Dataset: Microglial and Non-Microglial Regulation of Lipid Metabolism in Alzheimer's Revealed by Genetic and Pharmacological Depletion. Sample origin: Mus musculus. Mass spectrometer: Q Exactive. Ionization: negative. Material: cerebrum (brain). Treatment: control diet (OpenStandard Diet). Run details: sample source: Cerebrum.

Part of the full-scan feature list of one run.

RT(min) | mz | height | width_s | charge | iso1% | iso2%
1.73 | 575.442 | 1.2e4 | 6 | - | - | -
1.73 | 744.950 | 1.2e4 | 6 | - | - | -
1.73 | 587.952 | 1.1e4 | 4 | - | - | -
1.73 | 787.565 | 1.1e4 | 5 | - | - | -
1.73 | 737.994 | 2.8e4 | 6 | - | - | -
1.73 | 893.930 | 2.2e4 | 10 | - | - | -
1.73 | 552.455 | 1.6e4 | 5 | - | - | -
1.73 | 742.441 | 1.3e4 | 4 | - | - | -
1.73 | 825.433 | 1.2e4 | 4 | - | - | -
1.75 | 562.917 | 1.3e4 | 3 | - | - | -
1.75 | 796.510 | 1.2e4 | 6 | - | - | -
1.79 | 864.565 | 1.3e4 | 4 | - | - | -
1.80 | 674.946 | 3.0e4 | 3 | - | - | -
1.80 | 795.900 | 3.0e4 | 3 | - | - | -
1.80 | 575.465 | 2.8e4 | 2 | - | - | -
1.80 | 620.417 | 2.7e4 | 3 | - | - | -
1.80 | 685.444 | 2.7e4 | 13 | - | - | -
1.80 | 978.885 | 2.7e4 | 3 | - | - | -
1.80 | 925.420 | 2.6e4 | 5 | - | - | -
1.80 | 565.517 | 2.3e4 | 18 | - | - | -
1.80 | 559.455 | 2.3e4 | 3 | - | - | -
1.80 | 836.576 | 2.2e4 | 3 | - | - | -
1.80 | 724.483 | 2.1e4 | 15 | - | - | -
1.80 | 778.556 | 2.0e4 | 8 | 3 | 214 | -
1.80 | 794.566 | 1.9e4 | 7 | - | - | -
1.80 | 747.476 | 1.7e4 | 3 | - | - | -
1.80 | 787.852 | 1.6e4 | 3 | - | - | -
1.80 | 802.956 | 1.6e4 | 5 | - | - | -
1.80 | 995.382 | 1.5e4 | 2 | - | - | -
1.80 | 570.951 | 1.8e4 | 3 | - | - | -
1.83 | 577.954 | 1.3e4 | 4 | - | - | -
1.84 | 843.932 | 2.9e4 | 5 | - | - | -
1.84 | 776.558 | 2.7e4 | 4 | - | - | -
1.84 | 884.927 | 2.3e4 | 13 | - | - | -
1.84 | 972.915 | 2.2e4 | 10 | - | - | -
1.84 | 748.483 | 2.0e4 | 13 | - | - | -
1.84 | 896.979 | 1.9e4 | 9 | - | - | -
1.84 | 920.942 | 1.7e4 | 7 | - | - | -
1.84 | 568.537 | 1.5e4 | 4 | - | - | -
1.86 | 812.577 | 1.9e4 | 9 | - | - | -
1.86 | 661.544 | 1.8e4 | 4 | - | - | -
1.86 | 892.643 | 1.6e4 | 13 | - | - | -
1.86 | 852.573 | 1.3e4 | 6 | - | - | -
1.87 | 559.470 | 2.2e4 | 14 | - | - | -
1.87 | 567.443 | 1.6e4 | 19 | - | - | -
1.87 | 575.465 | 2.7e4 | 7 | - | - | -
1.87 | 601.446 | 2.6e4 | 16 | - | - | -
1.87 | 575.954 | 2.5e4 | 7 | - | - | -
1.87 | 792.542 | 2.1e4 | 9 | - | - | -
1.87 | 918.426 | 2.0e4 | 6 | - | - | -
1.87 | 902.950 | 1.9e4 | 3 | - | - | -
1.87 | 967.417 | 1.8e4 | 14 | - | - | -
1.87 | 850.549 | 1.8e4 | 8 | - | - | -
1.87 | 830.589 | 1.5e4 | 3 | - | - | -
1.87 | 747.977 | 1.5e4 | 5 | - | - | -
1.87 | 765.524 | 1.4e4 | 8 | - | - | -
1.92 | 878.892 | 3.0e4 | 20 | - | - | -
1.92 | 792.430 | 2.4e4 | 8 | - | - | -
1.92 | 834.429 | 2.4e4 | 3 | - | - | -
1.92 | 727.507 | 2.3e4 | 13 | - | - | -
1.92 | 785.438 | 2.0e4 | 6 | - | - | -
1.92 | 729.404 | 1.6e4 | 3 | - | - | -
1.93 | 651.443 | 3.0e4 | 6 | - | - | -
1.93 | 993.923 | 3.0e4 | 5 | - | - | -
1.93 | 807.931 | 3.0e4 | 4 | - | - | -
1.93 | 812.540 | 2.9e4 | 7 | - | - | -
1.93 | 661.904 | 2.7e4 | 5 | - | - | -
1.93 | 659.439 | 2.7e4 | 8 | - | - | -
1.93 | 751.939 | 2.6e4 | 4 | - | - | -
1.93 | 977.881 | 2.5e4 | 10 | - | - | -
1.93 | 821.514 | 2.4e4 | 10 | - | - | -
1.93 | 794.894 | 2.2e4 | 6 | - | - | -
1.93 | 734.435 | 2.1e4 | 10 | - | - | -
1.93 | 982.862 | 2.1e4 | 9 | - | - | -
1.93 | 602.452 | 2.0e4 | 3 | - | - | -
1.93 | 830.531 | 2.0e4 | 7 | - | - | -
1.93 | 973.834 | 2.0e4 | 4 | - | - | -
1.93 | 968.423 | 1.7e4 | 4 | - | - | -
1.93 | 801.935 | 1.5e4 | 5 | - | - | -
1.93 | 822.926 | 1.4e4 | 6 | - | - | -
1.93 | 807.546 | 1.3e4 | 3 | - | - | -
1.93 | 650.401 | 1.3e4 | 6 | - | - | -
1.93 | 757.935 | 2.3e4 | 5 | - | - | -
1.93 | 887.476 | 1.5e4 | 8 | - | - | -
1.93 | 802.956 | 1.2e4 | 4 | - | - | -
1.94 | 735.978 | 2.0e4 | 5 | - | - | -
1.95 | 816.926 | 2.7e4 | 6 | - | - | -
1.95 | 728.009 | 2.4e4 | 14 | - | - | -
1.95 | 727.001 | 1.5e4 | 3 | - | - | -
1.97 | 560.953 | 3.0e4 | 10 | - | - | -
1.97 | 766.929 | 1.6e4 | 5 | - | - | -
1.97 | 725.490 | 1.4e4 | 3 | - | - | -
1.98 | 775.437 | 2.7e4 | 6 | - | - | -
1.98 | 674.947 | 2.5e4 | 3 | - | - | -
1.98 | 788.941 | 2.4e4 | 2 | - | - | -
1.98 | 681.958 | 2.3e4 | 3 | - | - | -
1.98 | 893.535 | 1.9e4 | 6 | - | - | -
1.98 | 735.476 | 1.8e4 | 10 | - | - | -
2.01 | 609.452 | 3.0e4 | 14 | - | - | -
2.01 | 661.544 | 3.0e4 | 9 | - | - | -
2.01 | 607.455 | 2.9e4 | 10 | - | - | -
2.01 | 860.636 | 2.8e4 | 2 | - | - | -
2.01 | 844.604 | 2.7e4 | 3 | - | - | -
2.01 | 770.950 | 2.7e4 | 18 | - | - | -
2.01 | 815.561 | 2.6e4 | 13 | - | - | -
2.01 | 742.441 | 2.5e4 | 3 | - | - | -
2.01 | 784.432 | 2.5e4 | 19 | - | - | -
2.01 | 960.425 | 2.4e4 | 8 | - | - | -
2.01 | 836.575 | 2.3e4 | 8 | - | - | -
2.01 | 802.956 | 2.0e4 | 3 | - | - | -
2.01 | 559.471 | 2.0e4 | 10 | - | - | -
2.01 | 657.532 | 1.9e4 | 8 | - | - | -
2.01 | 954.839 | 1.8e4 | 8 | - | - | -
2.01 | 962.387 | 1.8e4 | 4 | - | - | -
2.01 | 854.669 | 1.7e4 | 7 | - | - | -
2.02 | 986.932 | 2.5e4 | 7 | - | - | -
2.02 | 694.954 | 2.2e4 | 3 | - | - | -
2.02 | 567.444 | 2.0e4 | 10 | - | - | -
2.02 | 862.393 | 2.0e4 | 4 | - | - | -
2.02 | 642.448 | 1.9e4 | 10 | - | - | -
2.02 | 646.953 | 1.8e4 | 7 | - | - | -
2.04 | 575.954 | 1.6e4 | 5 | - | - | -
2.04 | 722.948 | 8.2e3 | 5 | - | - | -
2.05 | 757.935 | 2.2e4 | 6 | - | - | -
2.07 | 758.531 | 3.0e4 | 8 | - | - | -
2.07 | 984.417 | 2.9e4 | 4 | - | - | -
2.07 | 884.927 | 2.9e4 | 4 | - | - | -
2.07 | 769.499 | 2.9e4 | 6 | - | - | -
2.07 | 727.507 | 2.8e4 | 7 | - | - | -
2.07 | 586.494 | 2.8e4 | 8 | - | - | -
2.07 | 804.952 | 2.7e4 | 8 | - | - | -
2.07 | 910.429 | 2.7e4 | 5 | - | - | -
2.07 | 984.812 | 2.7e4 | 5 | - | - | -
2.07 | 770.525 | 2.7e4 | 5 | - | - | -
2.07 | 736.483 | 2.6e4 | 4 | 2 | 110 | -
2.07 | 679.358 | 2.6e4 | 8 | - | - | -
2.07 | 729.560 | 2.6e4 | 6 | - | - | -
2.07 | 787.566 | 2.6e4 | 3 | - | - | -
2.07 | 842.588 | 2.5e4 | 4 | - | - | -
2.07 | 853.843 | 2.5e4 | 12 | - | - | -
2.07 | 836.941 | 2.4e4 | 23 | - | - | -
2.07 | 773.993 | 2.4e4 | 6 | - | - | -
2.07 | 844.944 | 2.4e4 | 5 | - | - | -
2.07 | 550.947 | 2.3e4 | 4 | - | - | -
2.07 | 818.530 | 2.2e4 | 10 | - | - | -
2.07 | 977.881 | 2.2e4 | 10 | - | - | -
2.07 | 591.461 | 2.2e4 | 7 | - | - | -
2.07 | 943.800 | 2.2e4 | 5 | - | - | -
2.07 | 720.470 | 2.2e4 | 6 | - | - | -
2.07 | 650.401 | 2.1e4 | 7 | - | - | -
2.07 | 575.442 | 2.1e4 | 6 | - | - | -
2.07 | 943.926 | 2.1e4 | 21 | - | - | -
2.07 | 861.546 | 2.1e4 | 9 | - | - | -
2.07 | 777.561 | 2.0e4 | 7 | - | - | -
2.07 | 807.498 | 1.9e4 | 5 | - | - | -
2.07 | 787.852 | 1.9e4 | 9 | - | - | -
2.07 | 896.979 | 1.9e4 | 7 | - | - | -
2.07 | 600.255 | 1.8e4 | 24 | - | - | -
2.07 | 797.546 | 1.8e4 | 7 | - | - | -
2.07 | 826.513 | 1.7e4 | 5 | - | - | -
2.07 | 830.589 | 1.5e4 | 4 | - | - | -
2.08 | 809.515 | 2.4e4 | 5 | - | - | -
2.08 | 674.948 | 2.3e4 | 7 | - | - | -
2.08 | 581.432 | 2.0e4 | 7 | - | - | -
2.08 | 821.543 | 2.0e4 | 9 | - | - | -
2.08 | 850.549 | 1.9e4 | 6 | - | - | -
2.08 | 834.561 | 1.6e4 | 6 | - | - | -
2.08 | 724.498 | 1.6e4 | 5 | - | - | -
2.08 | 918.945 | 1.5e4 | 10 | - | - | -
2.08 | 858.467 | 1.2e4 | 9 | - | - | -
2.09 | 822.525 | 1.5e4 | 5 | - | - | -
2.10 | 761.993 | 3.0e4 | 4 | - | - | -
2.10 | 710.372 | 3.0e4 | 8 | - | - | -
2.10 | 816.529 | 2.8e4 | 4 | - | - | -
2.10 | 681.471 | 2.7e4 | 9 | - | - | -
2.10 | 925.420 | 2.7e4 | 5 | - | - | -
2.10 | 580.269 | 2.6e4 | 3 | - | - | -
2.10 | 928.889 | 2.6e4 | 6 | - | - | -
2.10 | 716.521 | 2.5e4 | 4 | - | - | -
2.10 | 711.365 | 2.5e4 | 14 | - | - | -
2.10 | 797.529 | 2.5e4 | 6 | - | - | -
2.10 | 813.546 | 2.3e4 | 5 | - | - | -
2.10 | 552.271 | 2.2e4 | 7 | - | - | -
2.10 | 887.608 | 2.2e4 | 10 | - | - | -
2.10 | 821.854 | 1.9e4 | 15 | - | - | -
2.10 | 868.429 | 1.9e4 | 6 | - | - | -
2.10 | 785.550 | 1.9e4 | 8 | - | - | -
2.10 | 876.621 | 1.9e4 | 5 | - | - | -
2.10 | 623.295 | 1.8e4 | 2 | - | - | -
2.10 | 772.483 | 1.6e4 | 3 | - | - | -
2.10 | 725.992 | 1.6e4 | 3 | - | - | -
2.10 | 807.547 | 1.5e4 | 4 | - | - | -
2.10 | 806.529 | 1.4e4 | 3 | - | - | -
2.10 | 788.940 | 1.4e4 | 8 | - | - | -
2.10 | 678.463 | 1.4e4 | 4 | - | - | -
2.11 | 737.491 | 2.8e4 | 8 | - | - | -
2.11 | 934.421 | 2.7e4 | 2 | - | - | -
2.11 | 936.839 | 2.4e4 | 20 | - | - | -
2.11 | 748.985 | 2.2e4 | 7 | - | - | -
2.11 | 875.427 | 2.0e4 | 8 | - | - | -
